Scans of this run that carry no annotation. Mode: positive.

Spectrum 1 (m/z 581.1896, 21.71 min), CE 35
mass/charge | I(rel)
---: | ---:
273.124 | 999
434.956 | 225
417.012 | 99
418.921 | 92
400.964 | 45
383.148 | 34
563.285 | 32

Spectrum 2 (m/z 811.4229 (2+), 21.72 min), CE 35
mass/charge | I(rel)
---: | ---:
736.921 | 999
680.237 | 387
788.513 | 202
1165.560 | 195
680.941 | 138
722.758 | 112
666.224 | 110
793.682 | 84
1164.500 | 77
737.927 | 73
1066.482 | 72
666.900 | 53
1222.469 | 48
1166.587 | 46

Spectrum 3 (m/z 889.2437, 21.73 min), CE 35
mass/charge | I(rel)
---: | ---:
303.106 | 999
743.037 | 501
581.058 | 323
871.072 | 274
845.206 | 219
653.141 | 205
464.931 | 189
726.836 | 180
424.946 | 167
345.105 | 147
489.259 | 143
261.278 | 141
622.944 | 126
725.100 | 124

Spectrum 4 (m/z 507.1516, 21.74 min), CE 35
mass/charge | I(rel)
---: | ---:
489.324 | 999
324.963 | 289
418.203 | 251
163.062 | 228
425.880 | 194
291.249 | 151
448.901 | 150
445.534 | 141
488.534 | 134
409.945 | 115
265.247 | 106
416.361 | 100
309.257 | 96
282.963 | 82

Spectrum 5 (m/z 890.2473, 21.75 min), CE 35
mass/charge | I(rel)
---: | ---:
744.115 | 999
303.262 | 679
728.019 | 543
582.135 | 481
743.319 | 466
345.073 | 388
653.892 | 347
346.318 | 339
872.139 | 311
728.658 | 274
465.435 | 224
508.448 | 200
289.063 | 196
580.765 | 168

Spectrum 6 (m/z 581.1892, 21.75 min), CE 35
mass/charge | I(rel)
---: | ---:
273.133 | 999
435.100 | 208
562.466 | 79
417.023 | 72
419.165 | 68
563.379 | 48
400.880 | 47
382.965 | 44
434.452 | 42
545.082 | 36
315.173 | 34
293.136 | 31

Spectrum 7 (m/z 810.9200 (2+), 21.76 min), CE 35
mass/charge | I(rel)
---: | ---:
736.535 | 999
680.037 | 485
788.063 | 171
1164.477 | 165
722.544 | 133
666.018 | 130
737.368 | 113
1165.548 | 109
1065.376 | 80
1221.541 | 69
680.888 | 66
793.050 | 59
994.475 | 44
727.863 | 43

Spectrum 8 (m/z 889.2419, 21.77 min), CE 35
mass/charge | I(rel)
---: | ---:
742.908 | 999
303.179 | 611
581.087 | 507
465.091 | 485
727.220 | 397
709.256 | 305
871.399 | 228
870.782 | 219
845.119 | 216
424.891 | 207
449.316 | 202
345.068 | 151
557.054 | 148
433.519 | 130

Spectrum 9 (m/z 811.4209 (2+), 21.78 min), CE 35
mass/charge | I(rel)
---: | ---:
736.757 | 999
680.186 | 562
737.488 | 409
680.976 | 289
788.562 | 269
1165.537 | 232
666.421 | 161
722.778 | 139
793.583 | 118
1222.501 | 112
1166.611 | 98
1066.604 | 96
723.498 | 87
1164.552 | 85

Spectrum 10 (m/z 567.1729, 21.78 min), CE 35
mass/charge | I(rel)
---: | ---:
273.139 | 999
434.883 | 185
417.166 | 139
506.369 | 61
549.209 | 47
404.650 | 31

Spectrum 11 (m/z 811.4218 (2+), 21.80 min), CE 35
mass/charge | I(rel)
---: | ---:
736.760 | 999
680.224 | 497
737.492 | 387
1165.564 | 184
788.329 | 179
681.012 | 159
666.198 | 136
722.843 | 117
788.997 | 108
1164.621 | 93
1066.477 | 71
1222.445 | 52
728.241 | 45
1166.472 | 45

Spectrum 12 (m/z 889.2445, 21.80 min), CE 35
mass/charge | I(rel)
---: | ---:
742.985 | 999
303.158 | 826
870.444 | 495
623.492 | 494
871.358 | 444
727.452 | 340
592.416 | 314
691.418 | 309
345.178 | 308
489.110 | 285
726.164 | 268
652.990 | 235
737.694 | 235
580.992 | 232

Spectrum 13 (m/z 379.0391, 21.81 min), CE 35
mass/charge | I(rel)
---: | ---:
310.934 | 999
309.923 | 296

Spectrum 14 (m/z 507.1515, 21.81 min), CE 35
mass/charge | I(rel)
---: | ---:
489.268 | 999
344.834 | 661
487.237 | 524
425.870 | 448
418.196 | 381
342.218 | 291
416.801 | 265
490.056 | 219
264.774 | 202
477.556 | 201
453.401 | 189
315.091 | 182
368.236 | 173
162.869 | 167

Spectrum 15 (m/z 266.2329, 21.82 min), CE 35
mass/charge | I(rel)
---: | ---:
238.016 | 999
202.035 | 468
249.184 | 163
166.157 | 91
167.122 | 87
195.049 | 85
203.069 | 38
174.066 | 32

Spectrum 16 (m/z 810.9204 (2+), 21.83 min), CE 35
mass/charge | I(rel)
---: | ---:
736.567 | 999
679.720 | 237
680.452 | 235
722.663 | 162
1164.509 | 152
666.096 | 148
788.471 | 103
1165.438 | 103
737.461 | 86
787.801 | 78
1221.443 | 71
793.131 | 70
1065.403 | 69
1222.446 | 48

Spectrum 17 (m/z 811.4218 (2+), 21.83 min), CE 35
mass/charge | I(rel)
---: | ---:
736.777 | 999
680.185 | 507
737.472 | 355
1165.537 | 235
680.871 | 177
788.331 | 139
722.740 | 134
666.206 | 121
789.001 | 92
1222.511 | 91
1066.476 | 76
1164.450 | 75
728.195 | 68
793.605 | 56

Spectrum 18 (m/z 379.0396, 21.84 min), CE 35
mass/charge | I(rel)
---: | ---:
310.966 | 999
309.964 | 305

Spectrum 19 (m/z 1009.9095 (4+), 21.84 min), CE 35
mass/charge | I(rel)
---: | ---:
1307.101 | 999
1173.543 | 490
1301.062 | 470
980.565 | 460
1212.043 | 388
976.097 | 307
1220.202 | 284
1167.694 | 242
973.652 | 241
1201.287 | 197
969.117 | 183
993.945 | 183
1266.291 | 172
1206.306 | 162

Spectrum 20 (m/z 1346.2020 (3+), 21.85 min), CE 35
mass/charge | I(rel)
---: | ---:
1173.806 | 999
1167.850 | 353
1307.012 | 206
1134.717 | 190
1161.886 | 159
1174.540 | 149
1301.522 | 131
1307.730 | 128
1297.952 | 122
1760.106 | 115
1328.246 | 95
1140.686 | 91
1325.543 | 88
1129.171 | 87

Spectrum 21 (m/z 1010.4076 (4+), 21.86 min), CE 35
mass/charge | I(rel)
---: | ---:
1307.424 | 999
976.355 | 678
1173.804 | 665
1301.389 | 635
969.412 | 589
1212.165 | 525
1167.680 | 447
973.748 | 438
980.366 | 410
994.319 | 349
1220.215 | 303
1206.298 | 300
1221.005 | 282
1201.475 | 282

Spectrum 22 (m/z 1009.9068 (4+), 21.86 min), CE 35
mass/charge | I(rel)
---: | ---:
1307.073 | 999
1173.693 | 398
1301.166 | 363
976.058 | 334
1211.859 | 331
1214.483 | 300
973.418 | 293
971.519 | 290
1220.570 | 269
980.574 | 265
1167.901 | 225
1266.458 | 217
968.906 | 214
1195.366 | 209

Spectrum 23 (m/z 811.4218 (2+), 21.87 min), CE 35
mass/charge | I(rel)
---: | ---:
736.895 | 999
680.361 | 504
788.493 | 176
1165.486 | 158
722.915 | 152
666.508 | 81
793.619 | 80
1222.509 | 79
1164.489 | 64
1066.450 | 63
737.993 | 49
1166.459 | 44
665.877 | 40
802.168 | 36

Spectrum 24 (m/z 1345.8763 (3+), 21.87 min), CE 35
mass/charge | I(rel)
---: | ---:
1174.327 | 999
1173.688 | 932
1307.633 | 286
1167.851 | 231
1325.945 | 174
1135.121 | 168
1168.606 | 154
1161.909 | 153
1292.141 | 137
1661.881 | 131
1662.551 | 130
1760.959 | 129
1325.135 | 112
1802.436 | 111

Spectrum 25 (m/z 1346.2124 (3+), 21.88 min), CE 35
mass/charge | I(rel)
---: | ---:
1173.741 | 999
1168.003 | 205
1307.092 | 201
1134.772 | 168
1161.707 | 158
1661.796 | 121
1801.398 | 89
1328.427 | 85
1325.754 | 81
1308.091 | 79
1313.056 | 75
1313.817 | 69
1164.518 | 67
1158.522 | 63

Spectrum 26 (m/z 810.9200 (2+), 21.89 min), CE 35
mass/charge | I(rel)
---: | ---:
736.293 | 999
736.997 | 849
679.808 | 532
680.456 | 408
788.139 | 322
1164.542 | 310
722.594 | 188
666.087 | 164
793.227 | 142
1165.553 | 137
1065.456 | 108
1221.460 | 106
727.845 | 82
994.323 | 81

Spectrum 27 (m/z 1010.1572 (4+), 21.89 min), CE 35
mass/charge | I(rel)
---: | ---:
1173.805 | 999
1307.012 | 847
980.692 | 781
1212.219 | 679
973.758 | 626
1307.693 | 614
976.150 | 519
1220.476 | 439
1301.149 | 395
969.384 | 368
1260.435 | 298
1161.810 | 287
1295.440 | 280
1206.281 | 262

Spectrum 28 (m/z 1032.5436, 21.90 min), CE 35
mass/charge | I(rel)
---: | ---:
1014.429 | 999
900.464 | 107
576.542 | 95
414.322 | 90
396.387 | 75
870.428 | 49
378.416 | 46
558.329 | 33

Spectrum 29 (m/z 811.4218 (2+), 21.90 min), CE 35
mass/charge | I(rel)
---: | ---:
737.082 | 999
680.476 | 489
736.458 | 299
788.480 | 193
1165.454 | 181
666.244 | 153
722.987 | 130
679.790 | 118
1222.516 | 88
1164.438 | 88
793.961 | 77
1066.484 | 70
793.336 | 67
1166.369 | 57

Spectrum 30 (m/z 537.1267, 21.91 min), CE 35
mass/charge | I(rel)
---: | ---:
289.073 | 999
519.146 | 182
331.127 | 131
501.029 | 103
397.058 | 98
355.126 | 66
313.105 | 61
194.986 | 33
383.094 | 31

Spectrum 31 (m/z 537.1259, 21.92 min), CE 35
mass/charge | I(rel)
---: | ---:
289.046 | 999
519.030 | 233
331.191 | 138
500.988 | 122
397.178 | 104
313.089 | 82
355.080 | 62
195.133 | 35

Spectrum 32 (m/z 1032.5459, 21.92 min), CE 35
mass/charge | I(rel)
---: | ---:
1014.438 | 999
900.591 | 86
414.276 | 81
576.412 | 78
396.473 | 59
870.482 | 44

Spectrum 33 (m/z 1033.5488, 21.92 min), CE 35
mass/charge | I(rel)
---: | ---:
1015.485 | 999
901.510 | 100
577.466 | 69
415.425 | 56
871.539 | 45
414.308 | 43
397.405 | 37
576.385 | 36

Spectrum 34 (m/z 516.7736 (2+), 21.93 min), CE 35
mass/charge | I(rel)
---: | ---:
308.143 | 999
498.091 | 185
369.156 | 137
499.224 | 102
435.371 | 81
379.770 | 72
393.148 | 59
311.103 | 54
451.346 | 48
494.342 | 42
387.055 | 40
443.136 | 37
502.002 | 32
480.275 | 30

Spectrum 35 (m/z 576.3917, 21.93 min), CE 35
mass/charge | I(rel)
---: | ---:
558.400 | 999
253.220 | 94
559.433 | 48

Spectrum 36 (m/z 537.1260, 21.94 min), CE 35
mass/charge | I(rel)
---: | ---:
289.108 | 999
519.018 | 196
331.156 | 129
501.123 | 100
397.183 | 72
313.098 | 71
355.163 | 70

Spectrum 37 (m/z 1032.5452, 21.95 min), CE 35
mass/charge | I(rel)
---: | ---:
1014.439 | 999
576.500 | 107
900.379 | 103
414.440 | 98
396.297 | 69
558.353 | 37
870.493 | 34
378.457 | 32

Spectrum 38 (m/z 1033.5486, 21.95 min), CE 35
mass/charge | I(rel)
---: | ---:
1015.447 | 999
901.500 | 96
577.370 | 70
415.403 | 47
414.380 | 45
397.430 | 38
871.560 | 37
396.403 | 35

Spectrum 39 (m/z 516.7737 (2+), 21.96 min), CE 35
mass/charge | I(rel)
---: | ---:
308.150 | 999
498.176 | 281
499.094 | 238
369.011 | 174
470.718 | 90
435.600 | 77
472.985 | 70
434.713 | 70
311.325 | 66
443.121 | 60
455.917 | 51
362.886 | 48
505.839 | 48
449.303 | 46

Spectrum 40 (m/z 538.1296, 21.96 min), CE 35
mass/charge | I(rel)
---: | ---:
289.152 | 999
290.081 | 725
520.062 | 339
502.036 | 157
332.168 | 127
519.045 | 122
398.167 | 105
331.084 | 102
314.168 | 81
313.136 | 58
356.198 | 57
501.014 | 51
397.089 | 45
355.129 | 40

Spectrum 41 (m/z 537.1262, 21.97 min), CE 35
mass/charge | I(rel)
---: | ---:
289.096 | 999
519.083 | 180
331.076 | 125
501.026 | 111
397.172 | 104
313.218 | 73
355.158 | 68
383.181 | 33

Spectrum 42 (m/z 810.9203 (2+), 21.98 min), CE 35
mass/charge | I(rel)
---: | ---:
736.274 | 999
680.018 | 805
736.984 | 733
788.051 | 298
1164.459 | 288
666.036 | 210
722.627 | 191
1165.512 | 175
793.636 | 158
1065.491 | 130
680.874 | 120
727.635 | 86
1221.511 | 83
1066.514 | 76

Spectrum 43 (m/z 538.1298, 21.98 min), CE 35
mass/charge | I(rel)
---: | ---:
290.117 | 999
289.147 | 709
520.004 | 369
502.139 | 167
332.092 | 155
398.144 | 137
314.190 | 93
356.208 | 84
331.065 | 80
519.163 | 56
313.087 | 50
195.107 | 46
397.119 | 42
384.149 | 38

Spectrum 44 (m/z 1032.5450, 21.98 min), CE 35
mass/charge | I(rel)
---: | ---:
1014.457 | 999
414.341 | 126
576.380 | 118
900.454 | 103
396.430 | 93
870.454 | 63
378.425 | 39

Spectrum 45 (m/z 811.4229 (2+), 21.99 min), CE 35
mass/charge | I(rel)
---: | ---:
736.990 | 999
680.251 | 494
1165.529 | 159
788.354 | 159
666.193 | 134
680.997 | 133
736.341 | 114
722.776 | 99
793.575 | 90
1164.583 | 73
1066.528 | 71
728.085 | 70
1222.571 | 70
789.230 | 67

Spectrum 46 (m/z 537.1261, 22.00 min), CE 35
mass/charge | I(rel)
---: | ---:
289.094 | 999
519.010 | 192
331.077 | 133
500.966 | 120
313.120 | 77
397.144 | 74
355.170 | 63

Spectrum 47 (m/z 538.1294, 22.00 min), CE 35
mass/charge | I(rel)
---: | ---:
290.133 | 999
289.137 | 826
520.047 | 350
501.970 | 202
332.043 | 139
398.210 | 135
314.234 | 103
356.132 | 90
331.115 | 87
195.064 | 50
313.106 | 50
518.939 | 45
384.166 | 37

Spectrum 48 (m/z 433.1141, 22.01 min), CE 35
mass/charge | I(rel)
---: | ---:
271.091 | 999

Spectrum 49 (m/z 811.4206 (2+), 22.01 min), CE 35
mass/charge | I(rel)
---: | ---:
736.785 | 999
680.257 | 533
737.481 | 356
1165.520 | 209
788.505 | 202
681.041 | 186
666.214 | 174
722.810 | 162
794.074 | 117
1222.572 | 101
1164.438 | 93
728.127 | 75
1166.532 | 74
1066.498 | 73

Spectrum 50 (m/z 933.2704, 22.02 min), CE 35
mass/charge | I(rel)
---: | ---:
872.354 | 999
914.477 | 214
873.398 | 192
891.281 | 80
870.378 | 77
915.554 | 66
871.534 | 46
667.129 | 45
771.330 | 42
910.718 | 37
828.286 | 34
770.386 | 33
810.871 | 32
397.281 | 31

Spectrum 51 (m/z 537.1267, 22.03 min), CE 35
mass/charge | I(rel)
---: | ---:
289.100 | 999
519.005 | 197
331.096 | 117
501.016 | 112
397.146 | 86
313.097 | 74
355.075 | 68
383.043 | 36
195.027 | 33

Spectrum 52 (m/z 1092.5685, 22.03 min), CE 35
mass/charge | I(rel)
---: | ---:
1032.400 | 999
1074.473 | 79

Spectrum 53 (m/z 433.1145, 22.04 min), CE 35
mass/charge | I(rel)
---: | ---:
271.109 | 999

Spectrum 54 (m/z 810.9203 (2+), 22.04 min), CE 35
mass/charge | I(rel)
---: | ---:
736.548 | 999
680.027 | 539
1164.500 | 171
788.051 | 167
666.008 | 158
722.583 | 139
737.396 | 125
1165.539 | 111
1065.415 | 86
1221.463 | 79
793.587 | 72
994.430 | 48
1222.492 | 48
1066.453 | 48

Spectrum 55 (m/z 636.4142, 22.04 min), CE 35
mass/charge | I(rel)
---: | ---:
576.399 | 999
547.289 | 99
618.388 | 46

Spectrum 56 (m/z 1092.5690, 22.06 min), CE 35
mass/charge | I(rel)
---: | ---:
1032.430 | 999
1074.470 | 77

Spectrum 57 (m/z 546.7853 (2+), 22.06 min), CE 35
mass/charge | I(rel)
---: | ---:
533.386 | 999
534.688 | 719
498.521 | 711
497.702 | 625
582.847 | 489
404.867 | 446
642.269 | 424
736.151 | 421
744.860 | 389
528.116 | 352
736.965 | 297
472.305 | 295
808.406 | 292
571.168 | 280

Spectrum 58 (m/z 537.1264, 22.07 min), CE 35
mass/charge | I(rel)
---: | ---:
289.094 | 999
519.090 | 214
331.126 | 135
501.078 | 93
397.105 | 77
355.132 | 67
313.152 | 61
195.134 | 31
383.097 | 31

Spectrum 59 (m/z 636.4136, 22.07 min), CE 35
mass/charge | I(rel)
---: | ---:
576.380 | 999
547.250 | 86
618.413 | 37

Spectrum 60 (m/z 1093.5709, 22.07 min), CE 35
mass/charge | I(rel)
---: | ---:
1033.367 | 999
1075.521 | 74

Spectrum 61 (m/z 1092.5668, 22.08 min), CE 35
mass/charge | I(rel)
---: | ---:
1032.453 | 999
1074.476 | 87

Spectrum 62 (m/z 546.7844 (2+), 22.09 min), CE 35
mass/charge | I(rel)
---: | ---:
533.526 | 999
497.558 | 621
736.886 | 574
582.904 | 496
534.391 | 494
404.850 | 489
808.359 | 407
680.084 | 385
528.180 | 381
571.245 | 371
498.237 | 345
484.108 | 344
472.204 | 334
642.255 | 332

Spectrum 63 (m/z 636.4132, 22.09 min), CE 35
mass/charge | I(rel)
---: | ---:
576.362 | 999
547.238 | 101
618.413 | 47

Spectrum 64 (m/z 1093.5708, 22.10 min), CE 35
mass/charge | I(rel)
---: | ---:
1033.488 | 999
1032.782 | 156
1075.556 | 89

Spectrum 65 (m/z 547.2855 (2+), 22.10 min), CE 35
mass/charge | I(rel)
---: | ---:
533.862 | 999
737.435 | 623
498.016 | 615
529.250 | 582
498.907 | 486
583.188 | 454
530.499 | 440
400.263 | 417
535.129 | 411
299.179 | 384
475.105 | 382
435.224 | 323
472.126 | 316
476.581 | 296

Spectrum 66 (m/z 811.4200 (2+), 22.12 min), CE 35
mass/charge | I(rel)
---: | ---:
736.765 | 999
680.548 | 529
737.460 | 340
788.442 | 206
1165.553 | 151
666.131 | 133
722.787 | 128
679.800 | 105
1164.540 | 85
1222.475 | 83
1066.483 | 79
1166.548 | 67
793.974 | 65
723.467 | 56

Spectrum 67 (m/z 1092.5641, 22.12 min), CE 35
mass/charge | I(rel)
---: | ---:
1032.426 | 999
1074.386 | 103

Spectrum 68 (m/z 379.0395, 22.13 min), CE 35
mass/charge | I(rel)
---: | ---:
310.978 | 999
309.986 | 312

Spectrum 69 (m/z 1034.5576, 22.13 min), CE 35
mass/charge | I(rel)
---: | ---:
1016.471 | 999
902.511 | 85
416.320 | 72
398.443 | 52
578.329 | 37

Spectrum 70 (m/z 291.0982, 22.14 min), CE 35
mass/charge | I(rel)
---: | ---:
273.034 | 999
245.086 | 261
247.183 | 56
188.043 | 44
130.144 | 35

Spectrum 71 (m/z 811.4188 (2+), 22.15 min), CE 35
mass/charge | I(rel)
---: | ---:
736.769 | 999
680.380 | 659
737.468 | 290
788.502 | 242
1165.504 | 217
723.011 | 158
666.707 | 134
1222.569 | 99
794.003 | 83
1164.413 | 78
1066.475 | 75
1065.533 | 65
665.967 | 57
1166.558 | 51

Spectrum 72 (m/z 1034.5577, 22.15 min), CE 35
mass/charge | I(rel)
---: | ---:
1016.517 | 999
902.455 | 81
416.365 | 70
578.360 | 44
398.432 | 37

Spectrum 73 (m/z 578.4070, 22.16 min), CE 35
mass/charge | I(rel)
---: | ---:
560.429 | 999
255.208 | 138
561.382 | 33

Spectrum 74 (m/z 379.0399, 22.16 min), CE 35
mass/charge | I(rel)
---: | ---:
310.969 | 999
309.979 | 311

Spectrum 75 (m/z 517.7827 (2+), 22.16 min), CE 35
mass/charge | I(rel)
---: | ---:
499.218 | 999
309.155 | 992
436.482 | 877
308.157 | 845
355.993 | 586
473.242 | 536
383.708 | 526
427.682 | 522
560.226 | 450
508.553 | 447
447.508 | 441
498.074 | 407
500.298 | 404
457.088 | 345

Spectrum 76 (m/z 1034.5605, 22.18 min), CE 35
mass/charge | I(rel)
---: | ---:
1016.491 | 999
416.479 | 66
902.475 | 66
578.474 | 48
398.356 | 37

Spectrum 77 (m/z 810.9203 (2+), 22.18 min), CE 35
mass/charge | I(rel)
---: | ---:
736.372 | 999
680.054 | 751
736.990 | 620
1164.484 | 291
722.683 | 198
787.805 | 185
788.539 | 183
1165.555 | 169
666.603 | 120
1221.564 | 115
1065.413 | 103
727.735 | 96
665.799 | 93
680.877 | 86

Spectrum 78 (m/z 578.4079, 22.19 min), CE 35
mass/charge | I(rel)
---: | ---:
560.430 | 999
255.283 | 158
561.390 | 38

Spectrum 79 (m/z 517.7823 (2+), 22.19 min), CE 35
mass/charge | I(rel)
---: | ---:
473.221 | 999
436.692 | 922
500.146 | 792
499.179 | 738
391.497 | 548
458.859 | 380
446.418 | 330
308.227 | 295
508.837 | 266
479.570 | 256
617.310 | 254
354.997 | 230
536.580 | 230
263.170 | 200

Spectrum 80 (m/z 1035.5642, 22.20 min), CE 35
mass/charge | I(rel)
---: | ---:
1017.483 | 999
903.550 | 50
416.450 | 41
417.472 | 41
579.552 | 39

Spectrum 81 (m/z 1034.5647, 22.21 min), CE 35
mass/charge | I(rel)
---: | ---:
1016.471 | 999
416.371 | 66
902.563 | 56
398.371 | 41
578.480 | 33
1017.459 | 31

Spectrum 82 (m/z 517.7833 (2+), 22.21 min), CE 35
mass/charge | I(rel)
---: | ---:
472.788 | 999
473.840 | 865
499.174 | 545
402.194 | 466
479.215 | 460
291.538 | 454
500.389 | 435
417.389 | 412
414.417 | 410
418.125 | 385
467.915 | 336
423.514 | 317
463.638 | 317
346.095 | 315

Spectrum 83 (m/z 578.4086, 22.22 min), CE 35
mass/charge | I(rel)
---: | ---:
560.394 | 999
255.217 | 147
561.439 | 37

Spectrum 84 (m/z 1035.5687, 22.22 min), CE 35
mass/charge | I(rel)
---: | ---:
1017.488 | 999
903.594 | 57
579.478 | 36

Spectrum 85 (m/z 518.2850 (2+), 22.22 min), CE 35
mass/charge | I(rel)
---: | ---:
436.553 | 999
500.412 | 544
437.416 | 483
440.301 | 469
358.892 | 461
633.901 | 402
391.098 | 393
342.368 | 351
365.240 | 297
357.114 | 290
200.915 | 288
460.648 | 285
503.135 | 285
240.424 | 274

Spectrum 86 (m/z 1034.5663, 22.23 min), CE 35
mass/charge | I(rel)
---: | ---:
1016.476 | 999
416.444 | 85
902.449 | 53
578.416 | 49
398.411 | 38
1017.478 | 36

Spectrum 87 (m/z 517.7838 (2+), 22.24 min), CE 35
mass/charge | I(rel)
---: | ---:
355.218 | 999
486.359 | 771
473.064 | 666
501.728 | 452
885.039 | 336
499.441 | 318
432.468 | 222
431.009 | 194
457.106 | 192
302.301 | 180
379.310 | 158
229.430 | 152
500.216 | 152
429.290 | 131

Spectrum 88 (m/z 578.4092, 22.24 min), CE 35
mass/charge | I(rel)
---: | ---:
560.420 | 999
255.281 | 135
561.406 | 43

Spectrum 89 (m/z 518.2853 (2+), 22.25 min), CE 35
mass/charge | I(rel)
---: | ---:
372.019 | 999
469.895 | 977
356.336 | 758
500.261 | 441
347.062 | 272
234.222 | 265
185.425 | 249
471.063 | 243
489.226 | 208
297.785 | 202
503.295 | 195
281.252 | 160

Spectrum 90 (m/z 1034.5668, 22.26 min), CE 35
mass/charge | I(rel)
---: | ---:
1016.476 | 999
902.459 | 65
416.405 | 60
398.447 | 44
578.433 | 39

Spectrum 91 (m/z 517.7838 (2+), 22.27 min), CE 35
mass/charge | I(rel)
---: | ---:
498.984 | 999
303.359 | 691
263.149 | 680
403.060 | 657
545.327 | 648
309.285 | 610
471.255 | 604
457.441 | 537
305.150 | 510
466.233 | 491
428.284 | 459
295.216 | 459
285.200 | 430
411.081 | 429

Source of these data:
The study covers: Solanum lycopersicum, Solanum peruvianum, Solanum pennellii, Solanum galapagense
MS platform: LTQ-FT (Thermo Fisher Scientific)
Run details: organism: Solanum lycopersicum; cultivar: Micro-Tom; tissue: fruit
Title: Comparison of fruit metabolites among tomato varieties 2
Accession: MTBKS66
